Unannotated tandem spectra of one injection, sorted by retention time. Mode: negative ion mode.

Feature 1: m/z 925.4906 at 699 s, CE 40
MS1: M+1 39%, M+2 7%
-----
• (833.485) 27
• (567.238) 62
• (539.240) 17
• (523.247) 18
• (443.201) 8
• (226.076) 8
• (212.246) 7
• (199.023) 8
• (187.892) 8
• (170.889) 8
• (135.845) 8
• (78.957) 100
-----

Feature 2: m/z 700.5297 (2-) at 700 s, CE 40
-----
• (700.531) 94
• (462.301) 4
• (436.281) 6
• (281.248) 100
• (255.233) 78
• (253.218) 15
• (140.010) 6
-----

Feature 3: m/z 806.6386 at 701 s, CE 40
-----
• (746.605) 74
• (745.618) 8
• (744.621) 5
• (508.339) 4
• (283.265) 32
• (255.260) 5
• (255.233) 81
• (168.042) 11
• (80.962) 11
• (78.957) 100
-----

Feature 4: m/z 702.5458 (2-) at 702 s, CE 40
-----
• (702.546) 67
• (464.313) 7
• (446.304) 3
• (281.249) 9
• (255.233) 100
• (140.011) 3
-----

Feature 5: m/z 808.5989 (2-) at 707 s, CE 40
-----
• (808.595) 4
• (748.579) 100
• (747.581) 8
• (285.271) 7
• (284.268) 20
• (283.264) 19
• (257.240) 16
• (256.236) 46
• (255.233) 47
-----

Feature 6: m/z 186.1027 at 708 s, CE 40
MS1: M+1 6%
-----
• (186.103) 100
• (170.072) 21
• (166.991) 2
• (158.892) 2
• (145.076) 4
• (142.897) 3
• (116.995) 4
• (115.919) 5
• (99.924) 3
• (97.930) 3
• (92.994) 4
• (66.012) 2
-----

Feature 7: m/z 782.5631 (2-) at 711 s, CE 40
-----
• (1422.743) 6
• (1113.197) 7
• (782.564) 100
• (670.458) 5
• (495.330) 7
• (379.350) 6
• (305.240) 20
• (304.236) 40
• (303.233) 34
• (299.285) 15
• (298.283) 25
• (297.279) 24
• (285.997) 6
• (140.010) 5
-----

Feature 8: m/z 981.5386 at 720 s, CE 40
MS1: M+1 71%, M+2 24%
-----
• (331.169) 7
• (193.926) 56
• (192.928) 17
• (149.936) 100
• (147.920) 11
• (109.941) 17
• (108.933) 10
• (107.925) 21
• (93.946) 17
• (91.930) 75
• (90.932) 77
• (90.922) 48
• (89.924) 14
• (69.964) 8
-----

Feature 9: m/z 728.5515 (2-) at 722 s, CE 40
-----
• (946.693) 3
• (728.554) 100
• (466.322) 6
• (465.312) 3
• (464.311) 3
• (456.483) 3
• (447.313) 4
• (356.428) 3
• (281.242) 39
• (280.236) 69
• (279.232) 61
• (140.010) 9
-----

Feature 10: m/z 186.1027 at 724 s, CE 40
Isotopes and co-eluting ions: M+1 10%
-----
• (186.103) 100
• (170.071) 18
• (166.991) 3
• (158.893) 3
• (145.076) 6
• (142.897) 3
• (133.992) 2
• (125.096) 2
• (116.995) 4
• (99.924) 3
• (97.930) 5
• (92.994) 3
• (70.060) 3
-----

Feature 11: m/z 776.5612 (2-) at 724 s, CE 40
-----
• (776.561) 100
• (483.495) 3
• (464.314) 8
• (329.249) 77
• (327.232) 3
• (303.232) 4
• (285.258) 3
• (267.269) 4
• (196.037) 5
• (169.888) 3
• (140.010) 7
• (133.299) 3
• (131.172) 3
• (122.000) 3
-----

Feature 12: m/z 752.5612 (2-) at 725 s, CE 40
-----
• (1377.688) 3
• (1300.579) 3
• (752.561) 100
• (608.017) 3
• (466.330) 16
• (448.317) 5
• (307.264) 15
• (303.233) 78
• (281.248) 4
• (279.232) 12
• (259.242) 5
• (140.010) 5
• (131.550) 3
• (130.970) 3
-----

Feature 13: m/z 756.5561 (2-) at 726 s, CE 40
-----
• (1489.263) 3
• (1015.443) 3
• (756.558) 69
• (494.324) 5
• (297.279) 36
• (293.249) 4
• (279.233) 100
• (140.010) 5
-----

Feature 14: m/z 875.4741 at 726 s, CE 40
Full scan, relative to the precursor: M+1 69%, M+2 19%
-----
• (830.504) 8
• (783.463) 30
• (739.123) 7
• (719.594) 7
• (719.459) 7
• (644.111) 7
• (567.237) 64
• (539.242) 15
• (537.229) 10
• (523.245) 12
• (521.228) 9
• (164.902) 7
• (139.907) 9
• (78.957) 100
-----

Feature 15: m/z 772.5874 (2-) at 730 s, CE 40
-----
• (772.588) 59
• (508.342) 4
• (283.264) 37
• (281.248) 100
• (168.042) 3
-----

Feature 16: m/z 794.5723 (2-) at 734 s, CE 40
-----
• (794.573) 100
• (726.545) 8
• (569.237) 3
• (480.309) 9
• (331.265) 92
• (331.226) 7
• (283.264) 57
• (279.233) 7
• (225.950) 3
• (196.037) 5
• (191.271) 3
• (140.010) 8
• (135.884) 3
-----

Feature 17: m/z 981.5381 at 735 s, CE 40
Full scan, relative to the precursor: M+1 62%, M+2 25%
-----
• (926.417) 8
• (351.406) 8
• (193.926) 64
• (192.928) 20
• (149.936) 94
• (147.920) 10
• (146.922) 9
• (109.941) 25
• (107.925) 24
• (93.945) 16
• (91.930) 100
• (90.932) 83
• (90.922) 48
• (89.924) 12
-----

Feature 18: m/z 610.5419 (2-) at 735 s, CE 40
-----
• (573.482) 6
• (564.538) 100
• (532.512) 7
• (411.000) 6
• (308.297) 31
• (282.281) 7
• (266.750) 6
• (265.254) 6
• (147.556) 5
• (136.134) 5
-----

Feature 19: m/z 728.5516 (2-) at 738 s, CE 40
-----
• (1185.316) 4
• (1077.050) 5
• (1001.295) 4
• (791.130) 3
• (728.553) 100
• (466.315) 4
• (465.389) 4
• (465.323) 6
• (307.266) 8
• (281.240) 33
• (280.236) 59
• (279.232) 51
• (132.991) 4
• (111.167) 4
-----

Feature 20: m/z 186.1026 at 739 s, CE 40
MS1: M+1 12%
-----
• (186.103) 100
• (170.071) 21
• (166.992) 4
• (145.076) 5
• (142.897) 3
• (116.994) 4
• (115.919) 2
• (99.924) 3
• (97.930) 4
• (92.994) 3
• (70.060) 2
• (54.951) 2
-----

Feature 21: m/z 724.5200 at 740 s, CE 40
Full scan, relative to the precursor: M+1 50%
-----
• (624.886) 3
• (325.006) 3
• (293.903) 3
• (158.975) 24
• (115.919) 100
-----

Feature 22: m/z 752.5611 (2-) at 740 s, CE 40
-----
• (835.271) 6
• (752.561) 100
• (653.533) 4
• (599.084) 5
• (490.325) 5
• (466.330) 14
• (309.279) 8
• (303.233) 50
• (279.233) 57
• (218.408) 4
• (197.165) 4
• (194.449) 4
• (148.883) 4
• (140.011) 6
-----

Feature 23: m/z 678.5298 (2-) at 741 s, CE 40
-----
• (900.183) 5
• (356.859) 5
• (287.650) 5
• (197.406) 4
• (146.872) 4
• (113.083) 4
• (112.984) 100
-----

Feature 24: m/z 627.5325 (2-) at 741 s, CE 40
-----
• (1156.209) 100
• (764.772) 99
• (663.610) 92
• (375.317) 92
• (343.004) 93
• (318.101) 89
• (261.570) 83
• (204.405) 87
• (89.242) 80
-----

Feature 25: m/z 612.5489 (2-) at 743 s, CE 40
-----
• (1225.494) 16
• (1105.912) 16
• (883.692) 13
• (587.706) 13
• (566.542) 100
• (492.356) 12
• (306.764) 11
• (247.630) 12
• (234.319) 12
• (219.497) 12
• (155.982) 11
• (141.123) 10
• (128.472) 11
-----

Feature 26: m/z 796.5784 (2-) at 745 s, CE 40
-----
• (1389.344) 2
• (796.577) 100
• (763.621) 2
• (482.313) 3
• (481.311) 3
• (333.271) 24
• (332.268) 54
• (331.265) 37
• (285.270) 10
• (284.268) 24
• (283.264) 26
• (196.037) 3
• (168.042) 3
• (140.010) 5
-----

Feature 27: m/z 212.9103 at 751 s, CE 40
-----
• (212.911) 29
• (193.008) 4
• (192.990) 12
• (173.001) 4
• (164.995) 4
• (144.990) 5
• (118.923) 100
• (116.994) 4
• (112.984) 6
• (68.994) 3
-----

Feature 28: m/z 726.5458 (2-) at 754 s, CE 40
-----
• (726.546) 59
• (464.314) 6
• (446.304) 4
• (279.233) 100
• (267.269) 3
• (196.037) 4
-----

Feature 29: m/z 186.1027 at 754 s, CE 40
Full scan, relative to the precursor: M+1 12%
-----
• (186.103) 100
• (172.131) 2
• (170.071) 22
• (166.992) 3
• (158.892) 3
• (145.076) 5
• (142.897) 2
• (127.888) 3
• (116.995) 4
• (115.919) 9
• (111.893) 2
• (99.924) 10
• (97.930) 3
• (92.994) 2
-----

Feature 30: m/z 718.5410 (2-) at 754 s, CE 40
-----
• (718.541) 54
• (354.998) 3
• (283.264) 33
• (255.233) 100
• (140.011) 4
-----

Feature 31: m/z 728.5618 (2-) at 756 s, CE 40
-----
• (728.561) 63
• (466.328) 6
• (448.321) 4
• (307.265) 3
• (280.236) 4
• (279.233) 100
• (140.010) 3
-----

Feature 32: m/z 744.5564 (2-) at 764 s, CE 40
-----
• (1077.047) 4
• (1073.567) 5
• (1007.820) 4
• (1007.612) 4
• (754.803) 4
• (744.555) 100
• (578.261) 4
• (558.241) 4
• (480.313) 6
• (309.280) 82
• (283.263) 27
• (281.248) 79
• (255.233) 48
• (140.011) 4
-----

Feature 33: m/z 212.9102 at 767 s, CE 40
-----
• (212.911) 24
• (192.990) 9
• (164.996) 4
• (144.989) 5
• (118.923) 100
• (116.994) 4
• (112.984) 5
• (68.994) 5
-----

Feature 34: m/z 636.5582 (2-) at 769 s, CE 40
-----
• (1094.174) 8
• (1085.402) 10
• (590.554) 100
• (560.548) 9
• (524.260) 9
• (495.659) 8
• (402.366) 8
• (336.327) 39
• (293.286) 10
• (281.457) 9
• (235.207) 11
• (144.929) 8
• (127.531) 8
• (115.919) 10
-----

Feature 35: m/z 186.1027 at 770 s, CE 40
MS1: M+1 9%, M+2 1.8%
-----
• (186.103) 100
• (170.071) 21
• (166.991) 3
• (158.892) 3
• (145.076) 4
• (142.897) 2
• (127.888) 4
• (116.994) 6
• (115.919) 15
• (101.922) 3
• (100.925) 2
• (99.924) 13
• (92.994) 2
• (69.990) 2
-----

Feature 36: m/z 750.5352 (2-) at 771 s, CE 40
-----
• (303.231) 11
• (158.974) 42
• (146.998) 3
• (115.919) 100
-----

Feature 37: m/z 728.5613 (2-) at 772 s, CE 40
-----
• (1024.903) 3
• (728.562) 66
• (466.330) 7
• (279.233) 100
• (140.010) 4
-----

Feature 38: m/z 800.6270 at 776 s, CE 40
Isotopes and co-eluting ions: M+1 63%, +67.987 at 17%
-----
• (754.620) 100
• (638.444) 12
• (595.535) 14
• (592.571) 48
• (457.074) 11
• (336.330) 16
• (294.728) 11
• (273.780) 13
• (119.034) 23
• (101.023) 35
• (89.023) 50
• (71.012) 38
• (70.043) 9
• (59.012) 32
-----

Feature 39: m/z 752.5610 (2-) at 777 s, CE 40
-----
• (752.562) 73
• (464.314) 8
• (446.305) 5
• (333.280) 4
• (305.248) 100
• (267.269) 3
• (158.974) 5
• (140.010) 4
• (117.917) 4
• (116.919) 10
• (115.919) 22
-----

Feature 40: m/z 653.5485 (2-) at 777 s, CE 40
-----
• (925.107) 83
• (761.600) 85
• (675.091) 83
• (518.588) 100
• (309.614) 77
• (256.870) 71
• (170.950) 75
• (170.931) 67
• (157.977) 83
• (120.937) 75
• (120.555) 88
• (92.627) 88
-----

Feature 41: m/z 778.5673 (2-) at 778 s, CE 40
-----
• (1187.900) 5
• (778.570) 100
• (770.900) 5
• (718.549) 14
• (475.332) 5
• (333.281) 9
• (331.257) 18
• (330.253) 31
• (329.250) 21
• (255.232) 31
• (230.777) 4
• (200.327) 4
• (124.924) 4
• (115.919) 6
-----

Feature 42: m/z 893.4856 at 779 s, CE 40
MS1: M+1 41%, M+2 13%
-----
• (801.482) 20
• (583.233) 46
• (581.221) 13
• (539.242) 16
• (537.224) 14
• (448.836) 6
• (335.336) 6
• (283.264) 7
• (281.248) 7
• (270.965) 5
• (196.037) 10
• (187.892) 7
• (78.957) 100
• (71.006) 5
-----

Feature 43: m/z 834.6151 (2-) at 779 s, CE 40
-----
• (774.595) 100
• (773.596) 8
• (747.501) 10
• (419.259) 3
• (285.269) 6
• (284.268) 16
• (283.262) 37
• (282.251) 43
• (281.248) 42
• (224.067) 3
• (152.995) 9
-----

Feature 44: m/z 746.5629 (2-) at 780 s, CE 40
-----
• (746.562) 100
• (482.312) 2
• (481.313) 3
• (285.270) 12
• (284.267) 26
• (283.258) 41
• (282.252) 70
• (281.248) 62
• (196.037) 3
• (140.011) 7
-----

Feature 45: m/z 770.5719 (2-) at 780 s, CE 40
-----
• (770.570) 72
• (478.291) 4
• (309.280) 100
• (307.262) 4
• (281.248) 53
• (140.010) 4
-----

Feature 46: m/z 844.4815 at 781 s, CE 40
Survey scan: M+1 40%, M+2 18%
-----
• (844.480) 100
• (784.440) 17
• (436.903) 6
• (297.277) 7
• (283.264) 28
• (281.249) 31
• (196.894) 38
• (179.891) 15
• (152.995) 16
• (141.959) 13
• (115.919) 24
• (114.948) 11
• (99.924) 25
• (78.957) 67
-----

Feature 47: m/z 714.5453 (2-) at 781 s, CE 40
-----
• (714.546) 76
• (450.297) 6
• (295.264) 15
• (281.248) 100
• (267.233) 10
• (255.233) 4
• (196.037) 5
• (140.010) 3
-----

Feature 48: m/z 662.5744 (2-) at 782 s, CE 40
-----
• (1160.691) 13
• (944.920) 11
• (941.791) 11
• (706.685) 11
• (681.271) 12
• (616.568) 100
• (360.329) 24
• (275.166) 11
• (164.640) 9
• (153.829) 10
• (117.616) 9
• (93.657) 10
-----

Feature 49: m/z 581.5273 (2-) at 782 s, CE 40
-----
• (535.523) 100
• (460.736) 72
• (389.763) 55
• (333.011) 53
• (297.291) 66
• (201.859) 58
• (179.541) 54
• (155.423) 56
• (128.655) 55
• (127.195) 52
• (99.254) 48
• (98.210) 52
• (87.659) 50
• (86.343) 54
-----

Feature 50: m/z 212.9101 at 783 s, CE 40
-----
• (212.911) 23
• (193.008) 6
• (192.990) 17
• (173.001) 7
• (164.996) 8
• (152.995) 6
• (144.989) 6
• (118.923) 100
• (116.994) 7
• (112.984) 6
• (68.994) 6
-----

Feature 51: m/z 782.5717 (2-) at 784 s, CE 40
-----
• (1146.474) 7
• (782.572) 93
• (494.328) 7
• (484.182) 4
• (333.285) 5
• (319.267) 7
• (305.248) 100
• (297.279) 43
• (140.011) 7
• (136.316) 4
• (115.919) 5
-----

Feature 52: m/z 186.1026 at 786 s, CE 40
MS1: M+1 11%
-----
• (186.103) 100
• (170.071) 18
• (166.991) 2
• (158.892) 2
• (147.005) 2
• (145.076) 5
• (142.897) 3
• (116.994) 3
• (115.919) 3
-----

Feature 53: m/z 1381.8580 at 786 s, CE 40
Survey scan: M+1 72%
-----
• (1335.853) 100
• (1132.774) 9
• (161.045) 4
• (113.023) 13
• (101.023) 5
• (100.039) 5
-----

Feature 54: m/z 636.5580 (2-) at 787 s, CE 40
-----
• (590.552) 100
• (542.531) 4
• (336.328) 29
• (311.295) 6
• (310.310) 3
• (293.285) 9
• (261.223) 3
• (235.207) 8
• (175.704) 3
• (96.600) 7
-----

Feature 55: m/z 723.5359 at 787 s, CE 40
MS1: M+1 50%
-----
• (158.975) 27
• (115.919) 100
-----

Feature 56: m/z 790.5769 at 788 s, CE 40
-----
• (790.568) 54
• (730.576) 26
• (596.811) 7
• (554.877) 6
• (480.308) 10
• (478.332) 12
• (336.406) 6
• (329.249) 100
• (327.234) 61
• (283.266) 44
• (255.234) 32
• (196.038) 10
• (140.010) 12
• (78.957) 56
-----

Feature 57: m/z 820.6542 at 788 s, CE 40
-----
• (760.634) 54
• (534.359) 8
• (357.281) 36
• (337.312) 40
• (329.249) 15
• (311.296) 8
• (303.233) 70
• (297.280) 7
• (283.264) 23
• (255.233) 16
• (168.042) 16
• (140.011) 8
• (80.962) 11
• (78.957) 100
-----

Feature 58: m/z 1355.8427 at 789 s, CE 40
-----
• (1309.839) 100
• (1156.650) 4
• (1106.763) 5
• (1023.518) 4
• (1007.072) 4
• (905.996) 3
• (658.234) 3
• (193.015) 3
• (161.045) 4
• (113.023) 14
• (101.023) 6
• (100.039) 6
-----

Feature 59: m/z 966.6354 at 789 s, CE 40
-----
• (860.552) 7
• (576.307) 5
• (193.926) 15
• (192.928) 6
• (158.974) 29
• (149.936) 18
• (115.919) 100
• (109.940) 4
• (107.925) 5
• (91.930) 19
• (90.932) 25
• (90.922) 9
• (89.924) 5
• (78.957) 13
-----

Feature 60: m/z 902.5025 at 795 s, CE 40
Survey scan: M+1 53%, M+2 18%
-----
• (902.502) 51
• (884.489) 18
• (842.456) 17
• (558.264) 26
• (431.294) 8
• (295.300) 14
• (196.894) 48
• (180.899) 7
• (179.891) 33
• (141.959) 10
• (115.919) 19
• (114.948) 7
• (99.924) 33
• (78.957) 100
-----

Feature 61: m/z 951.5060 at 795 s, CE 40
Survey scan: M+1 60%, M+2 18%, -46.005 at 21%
-----
• (859.500) 18
• (595.270) 46
• (567.276) 25
• (551.281) 12
• (549.268) 9
• (547.252) 4
• (493.351) 14
• (492.348) 16
• (187.892) 13
• (180.897) 4
• (170.889) 8
• (155.902) 6
• (140.010) 5
• (78.957) 100
-----

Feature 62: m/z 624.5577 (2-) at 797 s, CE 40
-----
• (578.552) 100
• (548.541) 4
• (338.307) 3
• (336.329) 5
• (322.312) 22
• (296.295) 5
• (279.268) 7
• (263.237) 3
• (237.223) 5
-----

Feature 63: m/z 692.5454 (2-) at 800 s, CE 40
-----
• (1093.031) 15
• (756.371) 19
• (400.975) 13
• (302.833) 12
• (194.949) 12
• (125.349) 12
• (115.919) 15
• (112.984) 100
• (96.593) 27
-----

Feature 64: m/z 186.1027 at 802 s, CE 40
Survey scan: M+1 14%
-----
• (186.103) 100
• (170.072) 18
• (166.992) 4
• (158.892) 4
• (152.898) 3
• (145.076) 7
• (142.897) 4
• (116.994) 4
• (115.919) 13
• (99.924) 5
• (56.923) 2
-----

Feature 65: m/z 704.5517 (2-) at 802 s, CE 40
-----
• (704.552) 100
• (494.986) 3
• (466.322) 5
• (465.315) 3
• (285.269) 6
• (284.267) 11
• (283.263) 7
• (257.239) 36
• (256.237) 82
• (255.233) 83
• (196.036) 4
• (140.010) 7
• (115.919) 3
-----

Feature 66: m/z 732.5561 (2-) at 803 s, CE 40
-----
• (1066.252) 6
• (931.270) 5
• (899.373) 5
• (889.957) 5
• (770.683) 5
• (716.336) 6
• (687.538) 6
• (297.280) 25
• (283.264) 24
• (269.249) 23
• (255.233) 100
• (218.432) 5
• (140.011) 7
• (107.471) 6
-----

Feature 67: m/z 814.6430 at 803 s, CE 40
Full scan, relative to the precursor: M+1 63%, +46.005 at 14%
-----
• (768.765) 6
• (768.638) 100
• (606.587) 31
• (364.253) 7
• (341.844) 8
• (119.034) 19
• (113.023) 20
• (101.023) 28
• (89.023) 32
• (88.893) 6
• (87.007) 8
• (71.012) 38
• (59.012) 17
• (58.005) 9
-----

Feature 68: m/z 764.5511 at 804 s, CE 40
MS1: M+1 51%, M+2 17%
-----
• (158.974) 26
• (116.927) 4
• (115.919) 100
• (99.924) 3
-----

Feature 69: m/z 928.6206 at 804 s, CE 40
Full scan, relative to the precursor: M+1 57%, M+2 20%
-----
• (158.975) 28
• (116.927) 4
• (115.919) 100
-----

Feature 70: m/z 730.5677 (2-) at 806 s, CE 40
-----
• (730.569) 100
• (466.321) 3
• (465.318) 4
• (464.312) 2
• (310.281) 4
• (309.279) 5
• (284.267) 4
• (283.255) 33
• (282.252) 70
• (281.248) 56
• (196.038) 3
• (140.010) 6
-----

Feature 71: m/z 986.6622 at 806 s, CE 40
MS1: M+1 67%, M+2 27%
-----
• (775.112) 3
• (695.738) 3
• (513.904) 4
• (158.974) 28
• (116.927) 4
• (115.919) 100
• (99.924) 4
-----

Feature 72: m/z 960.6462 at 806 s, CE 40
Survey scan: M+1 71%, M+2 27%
-----
• (900.653) 29
• (616.346) 6
• (498.897) 4
• (418.368) 4
• (373.025) 4
• (365.344) 22
• (327.234) 26
• (326.345) 4
• (158.974) 32
• (115.919) 100
• (100.891) 3
• (78.957) 33
• (75.944) 4
-----

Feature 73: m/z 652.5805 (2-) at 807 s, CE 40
-----
• (1077.582) 36
• (1066.219) 33
• (948.241) 40
• (648.428) 32
• (606.576) 100
• (577.898) 29
• (291.751) 25
• (254.250) 25
• (197.073) 29
• (182.209) 28
• (181.542) 28
• (103.529) 24
-----

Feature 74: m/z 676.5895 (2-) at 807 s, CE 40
-----
• (1073.534) 43
• (1041.415) 44
• (988.117) 41
• (630.581) 82
• (609.845) 51
• (345.210) 41
• (160.382) 38
• (112.909) 37
• (106.672) 41
• (96.601) 100
-----

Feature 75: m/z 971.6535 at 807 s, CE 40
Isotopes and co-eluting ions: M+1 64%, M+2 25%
-----
• (158.974) 34
• (115.919) 100
-----

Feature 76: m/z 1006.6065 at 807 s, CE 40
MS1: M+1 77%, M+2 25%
-----
• (900.586) 34
• (616.346) 18
• (193.926) 70
• (192.928) 35
• (149.936) 100
• (147.920) 10
• (109.941) 22
• (107.925) 29
• (93.945) 15
• (91.930) 95
• (90.932) 94
• (90.922) 51
• (89.924) 22
• (78.957) 61
-----

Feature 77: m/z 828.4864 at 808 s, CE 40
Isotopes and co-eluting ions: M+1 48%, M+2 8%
-----
• (828.494) 100
• (677.818) 32
• (416.259) 32
• (358.248) 31
• (281.249) 57
• (196.894) 43
• (179.890) 34
• (134.116) 25
• (78.958) 77
-----

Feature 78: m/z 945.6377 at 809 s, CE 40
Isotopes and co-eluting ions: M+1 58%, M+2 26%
-----
• (158.975) 26
• (115.919) 100
-----

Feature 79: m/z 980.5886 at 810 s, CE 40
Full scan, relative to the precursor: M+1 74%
-----
• (874.561) 25
• (590.323) 12
• (193.926) 53
• (192.928) 28
• (149.936) 94
• (146.922) 15
• (109.940) 24
• (107.925) 30
• (93.945) 16
• (91.930) 89
• (90.932) 100
• (90.922) 43
• (89.924) 22
• (78.957) 58
-----

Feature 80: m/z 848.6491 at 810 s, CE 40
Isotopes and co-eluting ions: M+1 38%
-----
• (798.657) 11
• (771.647) 5
• (305.248) 5
• (168.042) 5
• (78.958) 20
• (61.987) 100
-----

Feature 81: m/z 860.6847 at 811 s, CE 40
-----
• (800.623) 80
• (508.341) 4
• (337.312) 11
• (309.280) 100
• (283.264) 39
• (281.248) 4
• (255.233) 17
• (168.042) 12
• (80.962) 5
• (78.957) 54
-----

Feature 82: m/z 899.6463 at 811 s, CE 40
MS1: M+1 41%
-----
• (783.698) 7
• (443.751) 6
• (144.137) 5
• (112.984) 100
• (103.921) 5
• (78.957) 20
• (68.994) 15
-----

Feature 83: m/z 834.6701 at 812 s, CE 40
-----
• (774.630) 90
• (773.643) 7
• (772.647) 7
• (508.340) 3
• (311.296) 15
• (283.264) 97
• (255.233) 25
• (169.046) 5
• (168.042) 21
• (80.962) 12
• (78.957) 100
-----

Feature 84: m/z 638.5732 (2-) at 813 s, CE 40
-----
• (830.163) 6
• (592.569) 100
• (437.528) 5
• (382.446) 4
• (350.347) 5
• (336.329) 25
• (319.004) 5
• (313.664) 5
• (293.285) 6
• (258.386) 5
• (237.224) 5
• (226.360) 5
• (169.610) 4
• (96.593) 8
-----

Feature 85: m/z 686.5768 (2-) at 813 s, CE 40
-----
• (1131.877) 11
• (717.415) 12
• (640.570) 43
• (474.156) 10
• (354.303) 15
• (347.902) 10
• (338.345) 33
• (310.312) 100
• (157.275) 9
• (156.853) 8
• (151.703) 8
• (114.802) 8
• (104.944) 8
-----

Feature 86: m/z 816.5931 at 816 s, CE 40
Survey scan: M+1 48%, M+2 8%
-----
• (816.593) 19
• (769.555) 10
• (602.164) 12
• (582.720) 10
• (572.959) 10
• (543.662) 10
• (506.358) 11
• (478.952) 9
• (327.233) 59
• (283.243) 14
• (158.975) 19
• (140.011) 12
• (115.919) 100
• (78.957) 25
-----

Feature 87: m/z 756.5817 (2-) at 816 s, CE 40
-----
• (756.586) 100
• (494.353) 3
• (493.348) 3
• (492.348) 3
• (466.328) 2
• (335.296) 7
• (309.278) 4
• (307.264) 25
• (295.299) 3
• (281.239) 22
• (280.236) 53
• (279.232) 54
• (180.148) 2
• (140.010) 4
-----

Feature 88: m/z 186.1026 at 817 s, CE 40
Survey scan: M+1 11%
-----
• (186.103) 100
• (170.071) 18
• (166.991) 4
• (163.058) 2
• (158.892) 4
• (145.996) 2
• (145.076) 5
• (144.064) 2
• (142.897) 4
• (116.994) 3
• (115.919) 2
• (99.924) 3
• (92.994) 3
• (70.058) 3
-----

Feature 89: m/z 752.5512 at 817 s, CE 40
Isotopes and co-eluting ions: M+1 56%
-----
• (158.974) 24
• (115.919) 100
-----

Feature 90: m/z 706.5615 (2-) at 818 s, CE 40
-----
• (112.984) 100
-----

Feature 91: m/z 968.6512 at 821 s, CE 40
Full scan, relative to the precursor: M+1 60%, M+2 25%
-----
• (158.974) 25
• (115.919) 100
-----

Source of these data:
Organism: Mus musculus
Instrument: Thermo Q Exactive Plus Orbitrap
Study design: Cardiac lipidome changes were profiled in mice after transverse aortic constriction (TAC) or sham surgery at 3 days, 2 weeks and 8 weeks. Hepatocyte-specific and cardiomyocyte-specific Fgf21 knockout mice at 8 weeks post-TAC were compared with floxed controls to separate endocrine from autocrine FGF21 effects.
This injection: method: negative ion mode, reversed phase C18; material: heart; genotype: Fgf21 floxed control (wild type); time: 2 weeks post-surgery; treatment: transverse aortic constriction
Project: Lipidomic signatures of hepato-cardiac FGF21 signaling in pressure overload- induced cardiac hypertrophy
